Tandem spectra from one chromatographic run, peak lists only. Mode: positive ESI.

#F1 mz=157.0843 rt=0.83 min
| m/z | rel. int. |
|---|---|
| 99.0412 | 4 |
| 106.9896 | 4 |
| 121.1040 | 7 |
| 139.0802 | 11 |
| 139.1089 | 8 |
| 157.0861 | 100 |

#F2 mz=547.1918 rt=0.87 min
| m/z | rel. int. |
|---|---|
| 113.9696 | 2 |
| 233.0777 | 19 |
| 234.0807 | 6 |
| 337.1055 | 100 |
| 338.0641 | 5 |
| 338.1027 | 23 |
| 339.0804 | 4 |
| 339.1063 | 5 |

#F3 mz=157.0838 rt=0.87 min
| m/z | rel. int. |
|---|---|
| 106.9390 | 11 |
| 128.0120 | 11 |
| 139.0956 | 7 |
| 141.0478 | 6 |
| 157.0853 | 100 |

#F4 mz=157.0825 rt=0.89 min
| m/z | rel. int. |
|---|---|
| 140.1182 | 13 |
| 141.0694 | 9 |
| 157.0820 | 100 |

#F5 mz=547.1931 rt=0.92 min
| m/z | rel. int. |
|---|---|
| 116.0392 | 2 |
| 233.0249 | 3 |
| 233.0803 | 7 |
| 235.0853 | 3 |
| 251.1273 | 2 |
| 261.0819 | 2 |
| 337.0402 | 13 |
| 337.1042 | 100 |
| 337.2359 | 2 |
| 338.1051 | 19 |
| 339.0858 | 4 |
| 339.1146 | 4 |
| 365.1008 | 2 |
| 528.1298 | 3 |

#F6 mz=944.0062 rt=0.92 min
| m/z | rel. int. |
|---|---|
| 105.0188 | 7 |
| 299.9459 | 9 |
| 342.9206 | 7 |
| 412.1263 | 7 |
| 417.0978 | 7 |
| 448.8643 | 8 |
| 498.4815 | 8 |
| 523.8474 | 11 |
| 557.8480 | 7 |
| 749.8906 | 8 |
| 757.2302 | 8 |
| 795.4003 | 7 |
| 833.7105 | 7 |
| 943.9941 | 100 |

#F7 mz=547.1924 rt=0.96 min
| m/z | rel. int. |
|---|---|
| 233.0727 | 11 |
| 336.9998 | 3 |
| 337.0312 | 2 |
| 337.1022 | 100 |
| 338.0454 | 3 |
| 338.1062 | 22 |
| 339.1181 | 3 |

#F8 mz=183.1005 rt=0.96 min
| m/z | rel. int. |
|---|---|
| 97.9702 | 23 |
| 131.9680 | 25 |
| 132.9558 | 23 |
| 141.1372 | 29 |
| 154.9824 | 22 |
| 157.0806 | 35 |
| 159.9698 | 22 |
| 161.1015 | 14 |
| 167.1564 | 25 |
| 177.9663 | 21 |
| 179.1264 | 6 |
| 183.0972 | 100 |

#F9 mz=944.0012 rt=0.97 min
| m/z | rel. int. |
|---|---|
| 306.8617 | 6 |
| 339.1073 | 5 |
| 339.1940 | 5 |
| 397.0352 | 5 |
| 437.0714 | 6 |
| 550.0295 | 5 |
| 657.9680 | 5 |
| 671.1328 | 6 |
| 698.9992 | 5 |
| 746.9340 | 5 |
| 790.0132 | 6 |
| 842.8801 | 5 |
| 902.8098 | 5 |
| 943.9915 | 100 |

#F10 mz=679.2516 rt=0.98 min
| m/z | rel. int. |
|---|---|
| 337.1006 | 52 |
| 338.1102 | 17 |
| 339.0891 | 2 |
| 365.0261 | 3 |
| 365.1341 | 100 |
| 366.1347 | 15 |
| 367.1323 | 7 |

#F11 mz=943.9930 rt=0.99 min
| m/z | rel. int. |
|---|---|
| 233.0759 | 9 |
| 321.2241 | 11 |
| 364.0198 | 10 |
| 366.1111 | 9 |
| 405.0190 | 11 |
| 424.4536 | 24 |
| 433.9155 | 7 |
| 480.9869 | 7 |
| 549.1951 | 7 |
| 565.9440 | 10 |
| 738.7269 | 9 |
| 782.8854 | 8 |
| 879.4129 | 8 |
| 943.9833 | 100 |

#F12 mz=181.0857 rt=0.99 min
| m/z | rel. int. |
|---|---|
| 157.9075 | 28 |
| 157.9737 | 26 |
| 160.9783 | 18 |
| 163.1027 | 25 |
| 181.0817 | 100 |

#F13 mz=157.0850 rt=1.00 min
| m/z | rel. int. |
|---|---|
| 97.0536 | 16 |
| 97.9698 | 10 |
| 99.0289 | 7 |
| 112.0704 | 7 |
| 139.1061 | 10 |
| 157.0818 | 100 |

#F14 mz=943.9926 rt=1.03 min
| m/z | rel. int. |
|---|---|
| 209.0739 | 65 |
| 351.1755 | 77 |
| 356.9686 | 57 |
| 365.1348 | 51 |
| 391.1779 | 47 |
| 391.3943 | 100 |
| 454.8042 | 90 |
| 554.9774 | 53 |
| 566.9357 | 40 |
| 737.0019 | 38 |
| 770.0121 | 53 |
| 813.2797 | 41 |
| 846.9904 | 44 |
| 941.0053 | 51 |

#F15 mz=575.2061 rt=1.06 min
| m/z | rel. int. |
|---|---|
| 196.9839 | 5 |
| 233.0743 | 26 |
| 261.1007 | 40 |
| 262.0936 | 6 |
| 295.0611 | 7 |
| 320.8708 | 5 |
| 337.0292 | 12 |
| 337.1009 | 84 |
| 338.0263 | 5 |
| 338.1208 | 13 |
| 364.9725 | 5 |
| 365.1331 | 100 |
| 366.1325 | 28 |
| 371.0660 | 6 |

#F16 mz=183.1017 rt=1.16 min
| m/z | rel. int. |
|---|---|
| 95.0713 | 15 |
| 136.0674 | 7 |
| 159.9637 | 35 |
| 161.0986 | 10 |
| 165.0854 | 14 |
| 183.1009 | 100 |

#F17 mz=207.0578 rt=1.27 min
| m/z | rel. int. |
|---|---|
| 105.0281 | 100 |
| 160.9793 | 57 |
| 173.0499 | 61 |
| 189.1071 | 75 |
| 201.0276 | 63 |
| 202.9666 | 39 |
| 203.0348 | 46 |

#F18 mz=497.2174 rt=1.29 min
| m/z | rel. int. |
|---|---|
| 183.0968 | 3 |
| 185.0184 | 3 |
| 199.0385 | 4 |
| 216.8737 | 4 |
| 261.1033 | 5 |
| 267.0540 | 7 |
| 268.0797 | 3 |
| 325.1318 | 4 |
| 333.1609 | 4 |
| 337.1043 | 100 |
| 338.0812 | 11 |
| 338.1098 | 21 |
| 339.0714 | 4 |
| 339.1214 | 3 |

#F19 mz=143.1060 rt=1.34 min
| m/z | rel. int. |
|---|---|
| 97.0659 | 24 |
| 108.0937 | 27 |
| 108.9384 | 13 |
| 122.0256 | 8 |
| 125.0924 | 51 |
| 125.1169 | 10 |
| 126.0843 | 30 |
| 143.1037 | 100 |

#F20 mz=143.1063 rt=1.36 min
| m/z | rel. int. |
|---|---|
| 84.0800 | 8 |
| 85.0676 | 10 |
| 97.0851 | 13 |
| 97.9960 | 10 |
| 107.0857 | 5 |
| 125.0942 | 18 |
| 135.9762 | 10 |
| 138.9928 | 9 |
| 143.1052 | 100 |

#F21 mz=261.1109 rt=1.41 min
| m/z | rel. int. |
|---|---|
| 145.0943 | 97 |
| 160.9926 | 88 |
| 178.9907 | 72 |
| 188.0262 | 54 |
| 232.0073 | 100 |
| 233.0394 | 61 |
| 242.1880 | 32 |
| 243.0201 | 58 |
| 243.1605 | 45 |
| 245.2198 | 61 |
| 258.9869 | 54 |

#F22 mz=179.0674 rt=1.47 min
| m/z | rel. int. |
|---|---|
| 169.0398 | 29 |
| 179.0695 | 100 |

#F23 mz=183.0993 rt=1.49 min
| m/z | rel. int. |
|---|---|
| 84.9512 | 9 |
| 97.9535 | 6 |
| 125.0581 | 6 |
| 131.9803 | 11 |
| 137.1006 | 11 |
| 141.9569 | 9 |
| 142.0509 | 3 |
| 159.9462 | 11 |
| 159.9702 | 7 |
| 159.9936 | 12 |
| 165.0887 | 6 |
| 183.0970 | 100 |

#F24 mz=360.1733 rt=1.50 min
| m/z | rel. int. |
|---|---|
| 155.0735 | 8 |
| 163.0756 | 100 |
| 164.0819 | 15 |
| 173.0087 | 7 |
| 181.0540 | 6 |
| 190.0713 | 7 |
| 191.0666 | 12 |
| 227.2005 | 6 |
| 297.0981 | 8 |
| 331.1094 | 8 |
| 331.1951 | 8 |
| 336.1572 | 8 |
| 338.1649 | 6 |
| 343.1517 | 6 |

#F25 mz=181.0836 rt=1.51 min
| m/z | rel. int. |
|---|---|
| 94.0732 | 8 |
| 154.0852 | 3 |
| 156.1398 | 7 |
| 159.9741 | 11 |
| 165.0844 | 7 |
| 165.9961 | 5 |
| 177.9828 | 5 |
| 181.0822 | 100 |

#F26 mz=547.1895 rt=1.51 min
| m/z | rel. int. |
|---|---|
| 163.0705 | 3 |
| 205.0942 | 3 |
| 232.9109 | 3 |
| 233.0431 | 2 |
| 233.0806 | 20 |
| 234.0851 | 3 |
| 235.1280 | 2 |
| 337.1035 | 100 |
| 338.1068 | 26 |
| 339.0788 | 4 |
| 339.1178 | 2 |
| 506.9785 | 3 |
| 511.1821 | 3 |
| 527.1538 | 2 |

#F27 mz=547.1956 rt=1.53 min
| m/z | rel. int. |
|---|---|
| 233.0770 | 23 |
| 337.1026 | 100 |
| 338.1034 | 12 |

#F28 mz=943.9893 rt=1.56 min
| m/z | rel. int. |
|---|---|
| 183.0978 | 10 |
| 274.9342 | 8 |
| 367.2423 | 6 |
| 390.0108 | 7 |
| 391.0341 | 10 |
| 406.9498 | 6 |
| 509.9172 | 9 |
| 546.9611 | 8 |
| 547.7236 | 6 |
| 585.1370 | 7 |
| 663.3563 | 6 |
| 677.7923 | 9 |
| 902.0170 | 10 |
| 943.9921 | 100 |

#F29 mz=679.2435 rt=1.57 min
| m/z | rel. int. |
|---|---|
| 337.0056 | 3 |
| 337.1014 | 49 |
| 338.1049 | 17 |
| 365.0555 | 5 |
| 365.1341 | 100 |
| 366.1394 | 19 |
| 367.0948 | 3 |
| 367.1419 | 6 |

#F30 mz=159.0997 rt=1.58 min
| m/z | rel. int. |
|---|---|
| 81.0700 | 23 |
| 97.0509 | 33 |
| 98.0584 | 21 |
| 123.0792 | 34 |
| 124.9967 | 23 |
| 141.0923 | 100 |
| 142.0714 | 16 |
| 159.0986 | 55 |

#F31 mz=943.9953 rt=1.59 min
| m/z | rel. int. |
|---|---|
| 354.1150 | 4 |
| 392.0616 | 4 |
| 424.4658 | 5 |
| 461.0403 | 4 |
| 480.4647 | 10 |
| 527.0053 | 4 |
| 551.0500 | 4 |
| 639.9046 | 6 |
| 663.3360 | 6 |
| 728.0094 | 5 |
| 790.9685 | 4 |
| 901.6318 | 4 |
| 942.0011 | 5 |
| 943.9935 | 100 |

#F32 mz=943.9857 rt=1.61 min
| m/z | rel. int. |
|---|---|
| 181.0820 | 3 |
| 337.0969 | 5 |
| 382.9980 | 4 |
| 383.0525 | 8 |
| 384.9874 | 8 |
| 534.1829 | 8 |
| 545.7105 | 5 |
| 545.9614 | 5 |
| 553.0430 | 9 |
| 615.4227 | 5 |
| 628.0665 | 6 |
| 769.9952 | 9 |
| 943.9854 | 100 |

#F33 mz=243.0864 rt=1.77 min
| m/z | rel. int. |
|---|---|
| 105.0303 | 34 |
| 147.1118 | 34 |
| 155.0589 | 61 |
| 155.0804 | 100 |
| 163.0801 | 30 |
| 165.0553 | 34 |
| 166.0527 | 37 |
| 173.0784 | 47 |
| 179.0744 | 37 |
| 181.0496 | 41 |
| 197.0797 | 48 |
| 198.0841 | 34 |
| 225.0677 | 66 |
| 226.0476 | 31 |

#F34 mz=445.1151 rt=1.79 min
| m/z | rel. int. |
|---|---|
| 165.0342 | 9 |
| 168.0300 | 23 |
| 221.0892 | 13 |
| 233.0739 | 100 |
| 237.1091 | 10 |
| 247.1705 | 9 |
| 261.1242 | 13 |
| 273.0793 | 6 |
| 282.9785 | 10 |
| 315.1022 | 7 |
| 366.0738 | 8 |
| 407.0745 | 15 |
| 443.0966 | 13 |
| 443.3021 | 15 |

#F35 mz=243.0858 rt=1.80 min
| m/z | rel. int. |
|---|---|
| 89.0592 | 11 |
| 127.0404 | 12 |
| 129.0808 | 11 |
| 141.0900 | 10 |
| 155.0761 | 27 |
| 156.0334 | 10 |
| 173.0776 | 8 |
| 180.0395 | 11 |
| 181.0504 | 18 |
| 193.0515 | 9 |
| 215.0626 | 11 |
| 225.0684 | 21 |
| 225.1312 | 11 |
| 243.0886 | 100 |

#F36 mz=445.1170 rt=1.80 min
| m/z | rel. int. |
|---|---|
| 141.0868 | 14 |
| 161.9841 | 11 |
| 184.0662 | 10 |
| 193.0580 | 12 |
| 219.1304 | 14 |
| 233.0773 | 100 |
| 234.0845 | 8 |
| 247.0968 | 10 |
| 261.1067 | 9 |
| 265.0076 | 12 |
| 274.0541 | 8 |
| 283.0341 | 10 |
| 313.0914 | 10 |
| 443.3282 | 8 |

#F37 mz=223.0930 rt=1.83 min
| m/z | rel. int. |
|---|---|
| 85.0993 | 6 |
| 149.0952 | 4 |
| 157.0801 | 4 |
| 159.9719 | 4 |
| 182.0455 | 2 |
| 186.0108 | 6 |
| 191.0826 | 3 |
| 198.9536 | 3 |
| 223.0905 | 100 |

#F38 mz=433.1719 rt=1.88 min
| m/z | rel. int. |
|---|---|
| 146.0767 | 7 |
| 181.0324 | 6 |
| 182.0556 | 8 |
| 223.0886 | 14 |
| 224.0950 | 5 |
| 225.1057 | 13 |
| 233.0779 | 100 |
| 234.0824 | 11 |
| 247.0849 | 8 |
| 251.0944 | 6 |
| 282.0926 | 5 |
| 330.0999 | 4 |
| 331.1621 | 6 |
| 403.1162 | 4 |

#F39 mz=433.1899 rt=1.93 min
| m/z | rel. int. |
|---|---|
| 163.0739 | 7 |
| 212.0986 | 10 |
| 223.0543 | 7 |
| 223.0924 | 49 |
| 225.1043 | 17 |
| 233.0361 | 15 |
| 233.0743 | 100 |
| 234.0722 | 13 |
| 235.0746 | 7 |
| 256.0790 | 7 |
| 275.0794 | 7 |
| 399.0603 | 7 |
| 413.1900 | 7 |
| 431.1017 | 9 |

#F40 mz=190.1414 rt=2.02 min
| m/z | rel. int. |
|---|---|
| 88.0392 | 16 |
| 97.9901 | 31 |
| 101.0538 | 23 |
| 113.1115 | 17 |
| 144.1090 | 25 |
| 146.0998 | 20 |
| 166.9699 | 12 |
| 167.9473 | 7 |
| 172.1231 | 25 |
| 173.1252 | 17 |
| 174.0699 | 26 |
| 181.0453 | 30 |
| 185.0070 | 25 |
| 190.1401 | 100 |

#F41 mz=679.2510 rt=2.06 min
| m/z | rel. int. |
|---|---|
| 337.1037 | 57 |
| 338.0952 | 7 |
| 339.0960 | 3 |
| 365.0462 | 6 |
| 365.1353 | 100 |
| 366.0937 | 4 |
| 366.1410 | 20 |
| 367.1351 | 4 |

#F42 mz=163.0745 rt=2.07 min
| m/z | rel. int. |
|---|---|
| 99.0852 | 13 |
| 105.0316 | 29 |
| 163.0725 | 100 |

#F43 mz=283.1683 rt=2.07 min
| m/z | rel. int. |
|---|---|
| 89.0626 | 35 |
| 91.0592 | 35 |
| 133.0605 | 38 |
| 133.0887 | 100 |
| 160.9871 | 39 |
| 165.1551 | 30 |
| 185.1637 | 34 |
| 223.0885 | 57 |
| 227.2024 | 34 |
| 237.0229 | 30 |
| 247.2483 | 40 |
| 248.2447 | 40 |
| 265.2328 | 39 |
| 266.2596 | 43 |

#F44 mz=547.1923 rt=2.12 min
| m/z | rel. int. |
|---|---|
| 225.0325 | 3 |
| 232.0606 | 3 |
| 233.0782 | 15 |
| 234.0816 | 5 |
| 285.1156 | 2 |
| 337.1024 | 100 |
| 338.1070 | 20 |
| 339.1157 | 4 |
| 340.1077 | 2 |
| 365.1150 | 3 |
| 365.1472 | 3 |
| 369.0533 | 3 |
| 517.0998 | 2 |
| 545.1398 | 2 |

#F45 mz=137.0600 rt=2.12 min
| m/z | rel. int. |
|---|---|
| 109.0941 | 100 |
| 119.0539 | 98 |

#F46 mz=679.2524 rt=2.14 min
| m/z | rel. int. |
|---|---|
| 337.1056 | 67 |
| 338.1064 | 14 |
| 339.0937 | 2 |
| 365.0275 | 4 |
| 365.1336 | 100 |
| 366.1313 | 20 |
| 367.1418 | 2 |

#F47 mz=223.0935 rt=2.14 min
| m/z | rel. int. |
|---|---|
| 109.0627 | 33 |
| 119.0859 | 60 |
| 136.1034 | 66 |
| 149.0575 | 40 |
| 152.0444 | 40 |
| 153.0094 | 52 |
| 180.9951 | 67 |
| 183.1391 | 80 |
| 195.1047 | 52 |
| 205.0894 | 66 |
| 207.1091 | 100 |
| 218.8737 | 41 |

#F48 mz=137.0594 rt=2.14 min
| m/z | rel. int. |
|---|---|
| 119.0481 | 3 |
| 122.0315 | 9 |
| 137.0605 | 100 |

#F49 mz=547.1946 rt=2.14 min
| m/z | rel. int. |
|---|---|
| 185.0797 | 3 |
| 233.0683 | 13 |
| 233.0853 | 19 |
| 234.0837 | 5 |
| 235.0779 | 4 |
| 249.1353 | 3 |
| 252.1294 | 2 |
| 261.1164 | 2 |
| 283.0635 | 2 |
| 337.0247 | 5 |
| 337.1026 | 100 |
| 338.1064 | 26 |
| 339.0266 | 2 |
| 501.2071 | 3 |

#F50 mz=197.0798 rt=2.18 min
| m/z | rel. int. |
|---|---|
| 91.0255 | 11 |
| 93.0754 | 9 |
| 123.0870 | 10 |
| 125.0539 | 24 |
| 135.0845 | 9 |
| 151.0334 | 16 |
| 151.0686 | 10 |
| 161.1320 | 9 |
| 164.0525 | 6 |
| 179.0688 | 33 |
| 180.0721 | 6 |
| 181.0663 | 6 |
| 181.0903 | 9 |
| 197.0780 | 100 |

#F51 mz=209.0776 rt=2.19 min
| m/z | rel. int. |
|---|---|
| 105.0367 | 6 |
| 105.0853 | 2 |
| 112.0485 | 8 |
| 149.0573 | 15 |
| 151.0811 | 4 |
| 163.0793 | 3 |
| 167.0264 | 5 |
| 167.0740 | 3 |
| 177.0402 | 4 |
| 178.0631 | 4 |
| 179.0281 | 5 |
| 209.0775 | 100 |

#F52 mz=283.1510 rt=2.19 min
| m/z | rel. int. |
|---|---|
| 93.0492 | 16 |
| 109.0982 | 34 |
| 141.0866 | 15 |
| 149.1424 | 18 |
| 179.0336 | 21 |
| 198.0790 | 16 |
| 213.1727 | 18 |
| 239.1552 | 28 |
| 247.2409 | 31 |
| 249.0245 | 18 |
| 261.0516 | 21 |
| 265.1483 | 31 |
| 265.2491 | 21 |
| 283.1549 | 100 |

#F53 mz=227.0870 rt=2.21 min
| m/z | rel. int. |
|---|---|
| 105.0008 | 15 |
| 151.0335 | 8 |
| 165.0954 | 14 |
| 167.0751 | 9 |
| 167.1145 | 12 |
| 171.9626 | 9 |
| 182.0870 | 8 |
| 185.1330 | 11 |
| 192.0507 | 14 |
| 194.0473 | 11 |
| 195.0671 | 12 |
| 197.0975 | 12 |
| 211.1050 | 19 |
| 227.0893 | 100 |

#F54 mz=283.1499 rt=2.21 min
| m/z | rel. int. |
|---|---|
| 100.1244 | 25 |
| 137.1251 | 26 |
| 189.1241 | 25 |
| 197.0145 | 23 |
| 199.0588 | 25 |
| 205.0860 | 25 |
| 239.1447 | 20 |
| 247.2386 | 24 |
| 264.1416 | 22 |
| 265.2224 | 25 |
| 265.2540 | 61 |
| 266.2578 | 26 |
| 267.1231 | 20 |
| 283.1521 | 100 |

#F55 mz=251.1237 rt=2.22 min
| m/z | rel. int. |
|---|---|
| 125.1347 | 12 |
| 187.1015 | 11 |
| 191.0349 | 17 |
| 198.0781 | 7 |
| 207.1856 | 11 |
| 208.0565 | 9 |
| 215.0920 | 10 |
| 217.1240 | 12 |
| 219.0468 | 7 |
| 220.0737 | 9 |
| 233.1235 | 8 |
| 235.1105 | 11 |
| 245.0816 | 13 |
| 251.1230 | 100 |

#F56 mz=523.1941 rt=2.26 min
| m/z | rel. int. |
|---|---|
| 169.0078 | 8 |
| 195.0893 | 9 |
| 209.0804 | 28 |
| 214.9960 | 7 |
| 243.0534 | 8 |
| 267.1259 | 7 |
| 307.1065 | 9 |
| 318.8815 | 8 |
| 337.1046 | 100 |
| 338.1019 | 34 |
| 339.1557 | 8 |
| 341.1367 | 7 |
| 365.1209 | 9 |
| 509.9445 | 9 |

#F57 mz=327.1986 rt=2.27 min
| m/z | rel. int. |
|---|---|
| 126.9546 | 7 |
| 133.0518 | 19 |
| 133.0876 | 31 |
| 163.1096 | 9 |
| 173.0546 | 9 |
| 182.9728 | 8 |
| 185.0885 | 10 |
| 193.1221 | 11 |
| 236.0844 | 10 |
| 247.0510 | 8 |
| 275.1235 | 9 |
| 285.2847 | 7 |
| 307.0995 | 9 |
| 327.1949 | 100 |

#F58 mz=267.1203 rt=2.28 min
| m/z | rel. int. |
|---|---|
| 111.1168 | 13 |
| 153.0939 | 14 |
| 207.1055 | 16 |
| 207.1311 | 9 |
| 221.9839 | 7 |
| 237.0170 | 12 |
| 243.9002 | 12 |
| 245.0312 | 6 |
| 245.9698 | 4 |
| 249.0542 | 23 |
| 249.1567 | 8 |
| 251.0887 | 12 |
| 267.1193 | 100 |

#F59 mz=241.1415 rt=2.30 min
| m/z | rel. int. |
|---|---|
| 99.0079 | 28 |
| 99.0437 | 22 |
| 109.0583 | 18 |
| 111.0309 | 26 |
| 143.1074 | 19 |
| 163.0585 | 22 |
| 163.1144 | 25 |
| 197.1038 | 23 |
| 207.1049 | 20 |
| 222.9993 | 23 |
| 225.0472 | 17 |
| 225.1426 | 31 |
| 238.0644 | 26 |
| 241.1386 | 100 |

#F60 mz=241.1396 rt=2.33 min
| m/z | rel. int. |
|---|---|
| 91.0372 | 72 |
| 123.0810 | 55 |
| 127.0786 | 72 |
| 141.0953 | 96 |
| 169.0905 | 58 |
| 180.1140 | 56 |
| 189.0827 | 90 |
| 191.0675 | 78 |
| 197.1263 | 66 |
| 198.0754 | 59 |
| 201.0335 | 83 |
| 205.1067 | 100 |
| 225.1512 | 92 |
| 234.9916 | 89 |

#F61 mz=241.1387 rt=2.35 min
| m/z | rel. int. |
|---|---|
| 123.0764 | 9 |
| 155.0590 | 8 |
| 159.0938 | 9 |
| 187.1049 | 8 |
| 189.1181 | 7 |
| 195.1517 | 12 |
| 197.1103 | 9 |
| 205.1201 | 14 |
| 206.0889 | 8 |
| 207.1126 | 7 |
| 223.0870 | 11 |
| 223.1780 | 9 |
| 225.1477 | 8 |
| 241.1369 | 100 |

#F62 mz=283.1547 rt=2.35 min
| m/z | rel. int. |
|---|---|
| 127.0793 | 41 |
| 161.0930 | 55 |
| 181.0494 | 41 |
| 227.1883 | 63 |
| 241.0202 | 41 |
| 245.1438 | 46 |
| 245.1972 | 51 |
| 249.1518 | 51 |
| 253.0262 | 47 |
| 260.0180 | 46 |
| 265.1402 | 72 |
| 265.2580 | 100 |
| 267.1582 | 44 |
| 281.1359 | 73 |

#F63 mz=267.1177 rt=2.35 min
| m/z | rel. int. |
|---|---|
| 144.0623 | 75 |
| 177.0560 | 90 |
| 180.0692 | 100 |
| 209.0473 | 77 |
| 209.0803 | 82 |
| 209.1216 | 69 |
| 223.0756 | 90 |
| 234.0767 | 71 |
| 248.1560 | 72 |
| 250.0981 | 69 |
| 251.0436 | 100 |
| 251.0940 | 77 |
| 251.1989 | 69 |
| 265.2629 | 69 |

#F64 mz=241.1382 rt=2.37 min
| m/z | rel. int. |
|---|---|
| 99.0481 | 11 |
| 111.0775 | 16 |
| 125.0562 | 13 |
| 125.1023 | 12 |
| 133.1001 | 16 |
| 137.1030 | 27 |
| 143.1095 | 13 |
| 163.0699 | 20 |
| 181.1132 | 12 |
| 196.9974 | 13 |
| 201.0797 | 11 |
| 205.1316 | 11 |
| 223.0969 | 10 |
| 241.1400 | 100 |

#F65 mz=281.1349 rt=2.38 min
| m/z | rel. int. |
|---|---|
| 166.0612 | 8 |
| 171.1285 | 9 |
| 188.0494 | 9 |
| 205.0592 | 8 |
| 207.1028 | 9 |
| 213.1813 | 8 |
| 219.0225 | 8 |
| 226.0924 | 7 |
| 245.0727 | 7 |
| 245.1519 | 12 |
| 263.0954 | 7 |
| 277.0294 | 8 |
| 279.0906 | 14 |
| 281.1344 | 100 |

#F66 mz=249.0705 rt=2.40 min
| m/z | rel. int. |
|---|---|
| 97.0515 | 68 |
| 149.1330 | 100 |
| 162.9866 | 63 |
| 193.0867 | 73 |
| 195.0239 | 56 |
| 197.0440 | 56 |
| 204.1276 | 80 |
| 205.0743 | 23 |
| 209.0735 | 82 |
| 213.1052 | 64 |
| 231.0700 | 49 |
| 232.1149 | 55 |
| 233.1206 | 50 |
| 240.0297 | 83 |

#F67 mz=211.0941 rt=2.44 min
| m/z | rel. int. |
|---|---|
| 105.0317 | 52 |
| 106.0160 | 11 |
| 110.9240 | 7 |
| 125.0147 | 7 |
| 149.0572 | 100 |
| 150.0696 | 16 |
| 151.1067 | 9 |
| 166.0871 | 8 |
| 167.0681 | 16 |
| 193.0433 | 9 |
| 193.0758 | 10 |
| 193.1634 | 7 |
| 195.0880 | 8 |
| 211.0916 | 64 |

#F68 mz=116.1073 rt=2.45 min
| m/z | rel. int. |
|---|---|
| 105.5043 | 16 |
| 116.1081 | 100 |

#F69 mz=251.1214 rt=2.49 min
| m/z | rel. int. |
|---|---|
| 149.0606 | 11 |
| 158.0682 | 14 |
| 162.0623 | 10 |
| 164.0671 | 7 |
| 175.0736 | 15 |
| 191.0663 | 13 |
| 206.0849 | 11 |
| 207.0606 | 11 |
| 211.0905 | 9 |
| 215.1066 | 7 |
| 233.0310 | 7 |
| 234.1159 | 12 |
| 239.0997 | 9 |
| 251.1248 | 100 |

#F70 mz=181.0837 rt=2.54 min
| m/z | rel. int. |
|---|---|
| 85.0708 | 15 |
| 113.9709 | 5 |
| 141.9524 | 15 |
| 157.9710 | 16 |
| 160.0755 | 7 |
| 163.1030 | 17 |
| 165.0910 | 20 |
| 166.0705 | 22 |
| 177.9639 | 9 |
| 181.0799 | 100 |

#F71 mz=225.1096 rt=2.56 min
| m/z | rel. int. |
|---|---|
| 97.9467 | 6 |
| 99.0389 | 8 |
| 123.0809 | 10 |
| 127.0780 | 8 |
| 133.0709 | 12 |
| 149.0471 | 9 |
| 164.0536 | 12 |
| 165.1296 | 8 |
| 177.1322 | 8 |
| 179.0731 | 16 |
| 191.1431 | 8 |
| 207.1109 | 21 |
| 207.1345 | 8 |
| 225.1095 | 100 |

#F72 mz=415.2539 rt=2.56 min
| m/z | rel. int. |
|---|---|
| 89.0621 | 93 |
| 107.0760 | 19 |
| 133.0544 | 22 |
| 133.0774 | 100 |
| 177.1120 | 29 |
| 183.0281 | 18 |
| 216.1254 | 35 |
| 221.1382 | 53 |
| 223.0840 | 18 |
| 233.0870 | 24 |
| 239.0989 | 19 |
| 283.1584 | 27 |
| 327.1785 | 21 |
| 371.2312 | 33 |

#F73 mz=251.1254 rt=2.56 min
| m/z | rel. int. |
|---|---|
| 115.0408 | 74 |
| 131.9747 | 93 |
| 165.0890 | 52 |
| 177.1190 | 68 |
| 192.1104 | 88 |
| 194.0118 | 53 |
| 199.0331 | 59 |
| 199.0612 | 67 |
| 207.0606 | 85 |
| 216.1006 | 46 |
| 217.0359 | 48 |
| 233.0822 | 66 |
| 233.1127 | 85 |
| 249.0796 | 100 |

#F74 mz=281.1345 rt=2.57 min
| m/z | rel. int. |
|---|---|
| 109.0941 | 34 |
| 111.1218 | 31 |
| 123.0870 | 36 |
| 135.0353 | 35 |
| 141.1595 | 42 |
| 143.1092 | 39 |
| 151.0355 | 58 |
| 153.1677 | 40 |
| 191.1052 | 31 |
| 197.0184 | 33 |
| 245.0952 | 29 |
| 245.1560 | 33 |
| 265.2608 | 100 |
| 279.1197 | 64 |

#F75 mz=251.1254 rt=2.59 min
| m/z | rel. int. |
|---|---|
| 111.0777 | 24 |
| 136.0785 | 28 |
| 157.0888 | 26 |
| 163.0740 | 22 |
| 175.0765 | 22 |
| 176.0899 | 31 |
| 179.0904 | 22 |
| 205.0789 | 25 |
| 206.1182 | 21 |
| 214.9819 | 30 |
| 231.1304 | 26 |
| 233.0066 | 21 |
| 238.0605 | 26 |
| 251.1240 | 100 |

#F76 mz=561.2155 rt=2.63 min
| m/z | rel. int. |
|---|---|
| 167.0718 | 10 |
| 213.0426 | 12 |
| 217.0845 | 3 |
| 231.0551 | 12 |
| 249.0638 | 13 |
| 277.0625 | 4 |
| 337.0847 | 6 |
| 365.1439 | 5 |
| 385.1207 | 5 |
| 385.1658 | 10 |
| 387.1330 | 100 |
| 388.1352 | 21 |
| 389.1383 | 7 |
| 405.1273 | 8 |

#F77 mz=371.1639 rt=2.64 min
| m/z | rel. int. |
|---|---|
| 177.1034 | 6 |
| 178.1147 | 4 |
| 185.0564 | 5 |
| 195.1171 | 6 |
| 197.0765 | 100 |
| 198.0666 | 9 |
| 199.0965 | 11 |
| 199.1128 | 6 |
| 217.0583 | 5 |
| 231.0269 | 5 |
| 249.0694 | 6 |
| 318.1404 | 4 |
| 369.1823 | 13 |
| 371.1589 | 8 |

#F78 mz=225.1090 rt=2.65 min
| m/z | rel. int. |
|---|---|
| 83.0929 | 12 |
| 93.0736 | 10 |
| 99.0442 | 13 |
| 100.9772 | 12 |
| 143.1029 | 8 |
| 153.0924 | 10 |
| 165.0524 | 9 |
| 179.1422 | 12 |
| 191.0990 | 11 |
| 191.1477 | 9 |
| 207.0623 | 8 |
| 207.1337 | 15 |
| 209.1575 | 14 |
| 225.1093 | 100 |

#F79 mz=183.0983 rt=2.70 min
| m/z | rel. int. |
|---|---|
| 101.0563 | 6 |
| 123.0409 | 8 |
| 125.0592 | 5 |
| 156.1430 | 4 |
| 159.9746 | 4 |
| 165.0730 | 4 |
| 165.1245 | 2 |
| 167.1120 | 4 |
| 181.0264 | 4 |
| 183.0979 | 100 |

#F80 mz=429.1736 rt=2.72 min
| m/z | rel. int. |
|---|---|
| 103.0363 | 8 |
| 133.0495 | 18 |
| 173.0636 | 8 |
| 173.0876 | 14 |
| 179.0523 | 16 |
| 187.0873 | 11 |
| 201.0904 | 21 |
| 207.1092 | 10 |
| 221.0934 | 9 |
| 233.1104 | 22 |
| 234.0835 | 16 |
| 251.1285 | 100 |
| 252.1331 | 16 |
| 310.1743 | 8 |

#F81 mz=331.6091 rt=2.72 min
| m/z | rel. int. |
|---|---|
| 125.0440 | 12 |
| 149.0595 | 100 |
| 167.0731 | 26 |
| 176.9991 | 12 |
| 185.0796 | 12 |
| 186.0842 | 12 |
| 187.0754 | 12 |
| 237.1227 | 13 |
| 249.1048 | 17 |
| 271.0533 | 14 |
| 315.1244 | 12 |
| 320.0891 | 12 |
| 320.1090 | 14 |
| 329.1064 | 16 |

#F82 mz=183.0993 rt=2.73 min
| m/z | rel. int. |
|---|---|
| 95.0809 | 69 |
| 113.9649 | 45 |
| 125.0756 | 71 |
| 137.0982 | 59 |
| 155.0471 | 100 |
| 159.9701 | 88 |
| 165.0912 | 47 |
| 167.1002 | 22 |

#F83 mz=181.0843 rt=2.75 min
| m/z | rel. int. |
|---|---|
| 105.0325 | 29 |
| 105.0650 | 12 |
| 137.0632 | 16 |
| 153.0790 | 12 |
| 158.9721 | 10 |
| 159.9703 | 19 |
| 164.0612 | 17 |
| 165.0323 | 15 |
| 181.0830 | 100 |

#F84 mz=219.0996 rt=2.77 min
| m/z | rel. int. |
|---|---|
| 156.1049 | 24 |
| 159.0934 | 15 |
| 160.0790 | 15 |
| 160.9805 | 18 |
| 178.9792 | 15 |
| 179.0475 | 19 |
| 186.0556 | 21 |
| 189.0837 | 37 |
| 191.0891 | 15 |
| 197.0155 | 14 |
| 198.9230 | 22 |
| 215.0184 | 24 |
| 216.0270 | 16 |
| 219.0979 | 100 |

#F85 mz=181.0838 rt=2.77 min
| m/z | rel. int. |
|---|---|
| 99.0466 | 15 |
| 109.1007 | 15 |
| 115.0546 | 10 |
| 119.0279 | 8 |
| 135.1105 | 11 |
| 142.0291 | 10 |
| 154.0891 | 20 |
| 159.9747 | 11 |
| 162.0090 | 11 |
| 162.0845 | 13 |
| 163.1174 | 11 |
| 175.0137 | 9 |
| 177.9873 | 15 |
| 181.0813 | 100 |

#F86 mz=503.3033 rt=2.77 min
| m/z | rel. int. |
|---|---|
| 89.0630 | 38 |
| 133.0855 | 68 |
| 134.0925 | 27 |
| 177.1109 | 54 |
| 221.1316 | 26 |
| 239.1499 | 19 |
| 241.0615 | 24 |
| 261.1046 | 18 |
| 267.1492 | 29 |
| 291.1201 | 45 |
| 310.2049 | 23 |
| 337.1053 | 19 |
| 353.2210 | 19 |
| 503.2963 | 100 |

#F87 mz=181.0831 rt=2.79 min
| m/z | rel. int. |
|---|---|
| 93.0610 | 13 |
| 105.0224 | 10 |
| 106.0724 | 12 |
| 107.0502 | 8 |
| 111.0497 | 16 |
| 121.0975 | 13 |
| 125.0481 | 10 |
| 125.0981 | 8 |
| 142.0226 | 15 |
| 147.0928 | 12 |
| 162.0947 | 15 |
| 163.0396 | 12 |
| 177.9397 | 12 |
| 181.0820 | 100 |

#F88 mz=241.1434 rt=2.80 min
| m/z | rel. int. |
|---|---|
| 105.0373 | 46 |
| 108.0880 | 51 |
| 127.0776 | 57 |
| 129.0577 | 56 |
| 142.0781 | 48 |
| 153.0931 | 44 |
| 179.1049 | 56 |
| 180.0774 | 43 |
| 207.1084 | 55 |
| 207.1400 | 55 |
| 208.1211 | 49 |
| 223.1243 | 100 |
| 225.0810 | 46 |
| 239.1743 | 46 |

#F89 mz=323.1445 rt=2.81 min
| m/z | rel. int. |
|---|---|
| 150.9900 | 7 |
| 178.9946 | 10 |
| 212.9938 | 7 |
| 216.9618 | 8 |
| 231.0539 | 7 |
| 245.0987 | 11 |
| 248.2496 | 7 |
| 266.1345 | 10 |
| 305.1215 | 11 |
| 306.1752 | 7 |
| 314.1395 | 8 |
| 321.1034 | 11 |
| 321.1306 | 20 |
| 323.1426 | 100 |

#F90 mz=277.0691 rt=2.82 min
| m/z | rel. int. |
|---|---|
| 151.0056 | 9 |
| 156.0036 | 11 |
| 161.0895 | 14 |
| 163.1046 | 10 |
| 173.0794 | 11 |
| 179.0622 | 9 |
| 185.1088 | 13 |
| 217.1238 | 16 |
| 233.1372 | 10 |
| 247.0932 | 10 |
| 257.1296 | 9 |
| 259.0908 | 10 |
| 275.0617 | 13 |
| 277.0685 | 100 |

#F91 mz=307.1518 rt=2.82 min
| m/z | rel. int. |
|---|---|
| 104.9539 | 50 |
| 151.0795 | 61 |
| 181.0436 | 51 |
| 194.1078 | 80 |
| 209.0578 | 95 |
| 245.0864 | 57 |
| 247.1448 | 74 |
| 265.1421 | 57 |
| 288.1733 | 91 |
| 289.1380 | 47 |
| 289.1729 | 62 |
| 291.1499 | 62 |
| 305.1261 | 100 |
| 305.2349 | 66 |

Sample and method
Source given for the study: environmental samples
Acquired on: maXis
Method: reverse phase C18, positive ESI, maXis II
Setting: semi-arid steppe facility
Treatment: cadaver decomposition
Material: soil swab near human cadaver
Study: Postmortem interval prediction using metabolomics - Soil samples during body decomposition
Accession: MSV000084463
